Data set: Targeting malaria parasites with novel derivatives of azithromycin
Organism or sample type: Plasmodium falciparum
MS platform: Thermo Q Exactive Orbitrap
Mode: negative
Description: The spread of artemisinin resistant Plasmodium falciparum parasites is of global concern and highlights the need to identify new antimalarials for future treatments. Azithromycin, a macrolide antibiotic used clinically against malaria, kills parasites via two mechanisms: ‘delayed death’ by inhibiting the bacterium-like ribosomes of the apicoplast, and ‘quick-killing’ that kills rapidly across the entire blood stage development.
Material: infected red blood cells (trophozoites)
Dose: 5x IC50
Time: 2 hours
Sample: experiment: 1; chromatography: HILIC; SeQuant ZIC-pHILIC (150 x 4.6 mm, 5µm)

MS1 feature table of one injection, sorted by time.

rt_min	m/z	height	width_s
18.79	450.808	7.2e4	20
18.79	260.873	6.3e4	30
18.79	254.903	5.2e4	34
18.79	674.747	3.6e4	17
18.80	478.803	5.6e4	23
18.80	412.853	4.7e4	21
18.82	218.905	1.5e5	31
18.82	208.938	7.4e4	48
18.82	308.048	6.5e4	31
18.82	532.818	6.4e4	38
18.82	358.846	5.2e4	28
18.82	652.774	5.0e4	20
18.82	136.940	4.9e4	44
18.84	554.795	1.1e5	33
18.85	174.938	1.5e5	36
18.85	576.779	5.4e4	30
18.85	674.758	3.9e4	24
18.87	158.935	2.6e5	201
18.87	138.971	1.5e5	45
18.87	129.020	9.3e4	48
18.89	434.852	7.4e4	61
18.92	412.877	4.6e4	59
18.94	238.901	1.9e5	144
18.94	478.811	4.4e4	18
19.00	336.865	7.2e4	7
19.00	592.759	4.6e4	30
19.02	472.798	5.1e4	10
19.04	94.981	1.5e5	31
19.06	175.025	4.0e4	19
19.11	336.879	1.0e5	56
19.12	315.157	5.6e4	52
19.16	422.088	1.2e5	12
19.24	304.079	5.5e4	13
19.24	472.804	4.5e4	13
19.26	541.325	1.4e5	79
19.31	374.834	3.6e4	19
19.33	478.817	4.5e4	76
19.33	236.874	3.6e4	90
19.34	100.986	2.9e5	176
19.34	456.835	6.0e4	40
19.39	260.883	1.0e5	138
19.39	292.925	3.4e4	63
19.46	94.981	1.5e5	34
19.46	472.803	3.4e4	10
19.49	358.861	4.7e4	22
19.54	396.809	3.9e4	6
19.59	224.906	1.1e5	211
19.59	571.285	4.6e4	115
19.61	118.952	1.3e5	215
19.61	195.992	4.6e4	55
19.66	100.986	2.8e5	6
19.66	472.804	3.5e4	17
19.68	180.952	1.3e5	157
19.68	320.979	5.7e4	15
19.68	288.157	4.8e4	91
19.70	136.962	1.5e5	163
19.70	264.911	7.1e4	134
19.75	473.311	4.9e4	122
19.75	531.256	3.8e4	84
19.76	166.958	4.7e4	235
19.76	224.166	3.8e4	246
19.78	224.916	2.2e5	157
19.78	94.981	1.5e5	17
19.78	90.971	9.6e4	115
19.80	515.330	1.2e5	122
19.80	204.914	8.3e4	218
19.80	206.047	3.6e4	115
19.85	250.037	3.6e4	97
19.86	238.911	1.1e5	118
19.90	260.893	9.2e4	115
19.90	358.863	4.3e4	21
19.90	244.906	3.8e4	209
19.91	206.950	1.2e5	282
20.00	533.254	4.1e4	93
20.01	220.900	6.7e4	121
20.01	308.058	5.1e4	98
20.01	617.356	3.7e4	81
20.01	300.886	3.4e4	85
20.03	314.906	4.4e4	62
20.05	240.890	6.2e4	109
20.08	154.966	7.0e4	53
20.08	358.866	3.7e4	14
20.12	188.940	1.5e5	210
20.15	487.306	1.4e5	115
20.15	162.960	6.0e4	156
20.17	128.036	4.2e4	317
20.18	202.934	4.1e4	135
20.23	90.971	1.1e5	24
20.27	228.932	9.3e4	203
20.27	294.869	3.9e4	89
20.28	358.860	5.0e4	10
20.28	336.885	4.2e4	12
20.33	505.989	1.7e5	120
20.44	527.968	4.1e4	104
20.44	358.867	3.4e4	7
20.52	100.986	2.8e5	5
20.54	90.971	1.3e5	5
20.54	316.852	3.8e4	56
20.54	175.061	3.8e4	152
20.74	320.063	1.3e5	8
20.82	489.305	4.5e4	111
20.86	482.962	4.1e4	46
20.96	329.134	3.4e4	24
20.98	100.986	2.7e5	23
20.98	88.988	7.8e4	13
20.99	239.102	3.9e4	26
21.01	427.108	3.6e4	24
21.03	308.155	6.6e4	23
21.06	405.128	3.6e4	30
21.09	94.981	1.2e5	15
21.11	90.971	1.6e5	42
21.30	94.981	1.1e5	4
21.30	258.882	5.7e4	81
21.35	100.986	2.5e5	10
21.37	569.265	8.0e4	83
21.37	249.146	6.3e4	13
21.40	382.817	3.8e4	155
21.42	324.853	3.4e4	75
21.44	194.906	5.0e4	69
21.50	192.910	1.1e5	160
21.50	196.976	5.3e4	11
21.52	294.856	3.5e4	55
21.54	100.986	2.5e5	8
21.54	152.918	1.2e5	160
21.54	117.929	4.3e4	77
21.61	346.845	5.0e4	180
21.75	256.890	7.9e4	81
21.76	100.986	2.5e5	9
21.80	176.942	6.4e4	177
21.80	328.879	5.9e4	108
21.90	100.986	2.5e5	8
21.90	94.981	1.1e5	22
21.90	140.966	7.7e4	159
21.92	280.872	7.6e4	181
21.92	246.930	3.8e4	123
21.92	314.849	3.6e4	60
21.92	188.954	3.6e4	89
21.93	180.959	5.2e4	122
21.97	306.898	4.1e4	96
22.06	131.083	1.3e5	15
22.14	90.971	1.9e5	7
22.19	94.981	1.2e5	20
22.24	152.927	1.8e5	217
22.24	258.893	1.0e5	189
22.24	172.917	4.3e4	111
22.26	192.920	2.0e5	199
22.26	262.908	7.9e4	115
22.26	136.949	5.0e4	155
22.28	90.971	1.8e5	7
22.28	164.940	3.4e4	82
22.52	90.971	1.8e5	18
22.62	487.306	1.9e5	21
22.62	146.102	8.3e4	18
22.64	489.101	3.6e4	15
22.66	185.091	1.6e5	18
22.66	453.126	5.2e4	14
22.66	385.016	5.2e4	21
22.66	291.055	4.7e4	16
22.67	265.058	2.4e5	18
22.67	229.081	1.1e5	16
22.67	313.186	9.2e4	15
22.67	740.499	9.0e4	19
22.67	433.146	5.1e4	13
22.67	269.073	5.0e4	18
22.67	327.033	3.6e4	23
22.69	94.981	1.4e5	34
22.69	285.038	1.2e5	21
22.69	203.089	8.6e4	19
22.69	287.042	8.1e4	20
22.69	449.109	5.3e4	15
22.69	265.046	4.7e4	15
22.69	413.133	4.6e4	13
22.69	427.127	4.4e4	13
22.69	391.003	3.8e4	26
22.71	219.067	2.3e5	16
22.71	489.304	7.3e4	20
22.71	321.017	6.2e4	24
22.71	347.162	5.3e4	12
22.71	597.435	4.4e4	16
22.71	154.062	4.0e4	23
22.71	455.125	3.5e4	13
22.74	351.010	7.5e4	21
22.74	243.082	3.5e4	19
22.76	281.023	6.9e4	22
22.83	386.986	4.4e4	26
22.97	90.971	1.9e5	13
22.97	238.911	4.4e4	66
23.05	90.971	1.6e5	3
23.07	96.970	3.0e5	4
23.07	258.893	1.1e5	76
23.07	94.981	9.9e4	34
23.12	96.970	2.9e5	6
23.14	90.971	1.8e5	11
23.16	100.986	2.2e5	10
23.16	280.873	6.2e4	67
23.21	90.971	1.9e5	10
23.22	254.877	4.5e4	69
23.22	264.910	3.6e4	59
23.28	100.986	1.9e5	7
23.28	224.906	4.4e4	72
